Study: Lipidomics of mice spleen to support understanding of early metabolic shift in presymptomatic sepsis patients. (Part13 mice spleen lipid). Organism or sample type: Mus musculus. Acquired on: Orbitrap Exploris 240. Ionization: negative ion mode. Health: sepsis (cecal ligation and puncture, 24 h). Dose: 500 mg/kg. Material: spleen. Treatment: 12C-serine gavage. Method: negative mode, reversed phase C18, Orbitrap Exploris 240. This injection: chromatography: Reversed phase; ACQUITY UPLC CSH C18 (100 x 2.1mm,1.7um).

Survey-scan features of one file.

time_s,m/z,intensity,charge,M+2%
622,1006.123,2.6e5,1,87
622,818.570,1.5e5,1,-
623,977.159,2.6e5,1,84
623,996.085,2.5e5,1,100
623,986.047,2.4e5,1,-
623,922.079,2.2e5,1,-
623,310.931,1.6e5,-,-
624,903.152,4.3e5,1,58
624,924.077,2.4e5,1,-
624,1010.123,1.3e5,-,-
624,1088.125,4.5e5,1,30
624,1129.109,2.7e5,-,-
624,1140.081,2.4e5,-,-
624,943.184,1.6e5,-,-
624,508.876,1.4e5,-,-
625,1085.128,6.6e5,1,96
625,1102.116,2.3e5,-,-
625,932.107,1.9e5,1,84
625,945.182,1.6e5,1,62
625,1150.125,1.5e5,-,-
625,803.105,1.4e5,-,-
625,971.202,1.4e5,1,-
625,294.885,1.4e5,-,-
625,1209.169,1.3e5,-,-
625,365.884,1.3e5,-,-
626,1111.106,4.7e5,1,-
626,728.108,3.1e5,-,-
626,762.567,2.3e5,-,-
626,875.144,2.0e5,-,-
626,789.612,1.8e5,1,-
626,791.144,1.6e5,-,-
626,967.192,4.9e5,1,-
626,966.195,4.7e5,-,-
626,729.106,2.7e5,-,-
626,1112.148,2.2e5,-,-
626,1141.229,1.8e5,1,-
626,1137.145,1.7e5,-,-
626,1012.200,1.6e5,-,-
626,1115.218,1.3e5,-,-
627,893.155,3.7e5,-,-
627,895.155,3.1e5,-,-
627,1070.145,2.0e5,-,-
627,970.500,1.9e5,-,-
627,957.466,1.9e5,-,-
627,1033.473,1.9e5,-,-
627,954.457,1.9e5,1,-
627,912.467,1.8e5,1,-
627,889.195,1.7e5,1,76
627,944.185,1.5e5,-,-
628,907.207,1.1e6,1,71
628,824.497,4.2e5,1,-
628,1023.205,2.6e5,-,-
628,789.144,2.4e5,-,-
628,1146.085,2.3e5,-,-
628,507.121,1.6e5,-,-
628,1005.243,1.3e5,-,-
628,1166.122,7.0e5,1,63
628,1101.213,5.4e5,1,-
628,727.107,4.5e5,-,-
628,1139.237,4.0e5,1,-
628,1146.198,3.5e5,-,-
628,850.500,3.3e5,-,-
628,821.154,3.2e5,-,-
628,461.116,3.2e5,1,-
628,203.082,3.2e5,-,-
628,1176.151,3.1e5,-,-
628,886.480,2.7e5,-,-
628,790.144,2.1e5,-,-
628,1072.146,1.9e5,1,-
628,724.527,1.9e5,-,-
628,970.200,1.8e5,-,-
628,763.569,1.8e5,-,-
628,984.205,1.8e5,1,-
628,1061.231,1.7e5,-,-
628,1162.430,1.7e5,-,-
628,876.145,1.6e5,-,-
628,1011.200,1.5e5,-,-
628,1178.150,1.4e5,-,-
628,227.492,1.3e5,-,-
629,769.548,8.0e5,1,-
629,298.047,3.8e5,-,-
629,1069.217,2.7e5,-,-
629,299.044,2.2e5,-,-
629,1079.171,2.2e5,-,-
629,928.513,2.0e5,-,-
629,1013.200,2.0e5,1,-
629,1132.122,2.0e5,-,-
629,1151.126,1.8e5,1,-
629,948.507,1.8e5,-,-
629,918.486,1.6e5,1,-
629,1100.459,1.5e5,-,-
629,1068.219,1.4e5,-,-
630,1047.240,4.9e5,1,24
630,864.506,4.4e5,1,-
630,1050.251,3.8e5,-,-
630,880.520,2.8e5,1,-
630,1026.108,2.5e5,3,-
630,593.122,1.8e5,-,-
630,201.071,1.7e5,-,-
630,1043.174,1.7e5,-,-
630,1106.188,1.5e5,-,-
630,750.543,1.5e5,-,-
630,203.087,7.5e5,-,-
630,225.025,7.4e5,-,-
630,1147.198,4.1e5,1,-
630,1055.247,4.0e5,1,-
630,903.517,3.9e5,-,-
630,1174.151,3.7e5,-,-
630,1032.470,3.4e5,-,-
630,203.074,3.2e5,-,-
630,851.511,3.0e5,-,-
630,826.497,2.8e5,-,-
630,1094.441,2.5e5,-,-
630,1141.084,2.2e5,-,-
630,911.463,2.1e5,-,-
630,1138.146,2.0e5,-,-
630,829.534,1.5e5,-,-
630,1086.249,1.5e5,-,-
631,241.056,1.1e6,-,-
631,964.483,8.1e5,1,21
631,1145.198,3.6e5,-,-
631,1026.393,3.4e5,1,-
631,1059.231,2.3e5,1,-
631,803.195,2.0e5,1,-
631,227.495,2.0e5,-,-
631,892.483,1.8e5,-,-
631,1110.176,1.4e5,-,-
632,224.027,9.0e5,1,-
632,1021.219,8.8e5,1,-
632,316.076,3.0e5,-,-
632,1069.144,2.4e5,-,-
632,1027.439,2.0e5,-,-
632,767.589,1.7e5,-,-
632,729.177,1.4e5,-,-
632,902.513,6.0e5,-,-
632,1137.246,3.8e5,1,-
632,1169.117,2.6e5,-,-
632,1025.438,2.0e5,-,-
632,1071.146,1.8e5,-,-
632,1070.217,1.7e5,-,-
632,981.466,1.6e5,-,-
632,1062.231,1.6e5,-,-
632,957.463,1.5e5,-,-
632,1108.173,1.3e5,-,-
632,951.144,1.3e5,-,-
633,1128.176,7.6e5,1,-
633,1054.248,6.8e5,-,-
633,898.502,3.0e5,-,-
633,1131.116,2.1e5,-,-
633,1113.147,2.0e5,-,-
633,1067.220,1.8e5,-,-
633,1177.151,1.8e5,-,-
633,952.145,1.5e5,-,-
633,1087.251,1.5e5,1,-
633,1165.201,1.2e5,-,-
633,1120.135,7.1e5,1,-
633,1164.123,6.1e5,1,-
633,1175.152,3.6e5,-,-
633,1080.173,2.1e5,-,-
633,953.127,2.0e5,-,-
633,971.508,1.7e5,-,-
633,887.483,1.6e5,-,-
633,241.063,1.4e5,-,-
633,1030.151,1.3e5,-,-
634,1184.126,1.4e5,-,-
635,1027.147,2.6e5,1,-
635,954.125,2.4e5,-,-
635,1029.168,1.7e5,1,-
635,1112.101,1.5e5,-,-
635,956.122,1.2e5,-,-
635,1025.169,4.9e5,1,-
635,1103.117,1.8e5,-,-
635,1122.138,1.4e5,-,-
635,810.526,1.3e5,-,-
636,595.101,6.1e5,1,43
636,840.612,3.1e5,-,-
636,860.541,2.3e5,1,-
636,922.511,1.7e5,1,-
636,1150.124,1.3e5,-,-
636,1068.221,1.3e5,-,-
637,1110.107,9.4e5,-,-
637,1142.084,4.3e5,1,93
637,641.106,1.7e5,-,-
637,977.157,1.3e5,-,-
637,1133.122,1.3e5,-,-
638,1129.111,2.9e5,1,-
638,841.615,1.5e5,1,-
639,803.105,1.7e5,-,-
640,1011.200,1.6e5,1,76
640,804.106,1.5e5,1,-
641,894.156,5.1e5,1,50
642,965.195,5.5e5,1,92
643,893.155,5.4e5,-,-
643,875.145,2.5e5,1,-
643,584.526,1.7e5,1,-
643,897.153,1.3e5,-,-
645,1138.063,2.1e5,1,-
645,1136.064,1.7e5,1,-
645,1147.088,1.3e5,1,69
653,866.627,1.8e5,1,20
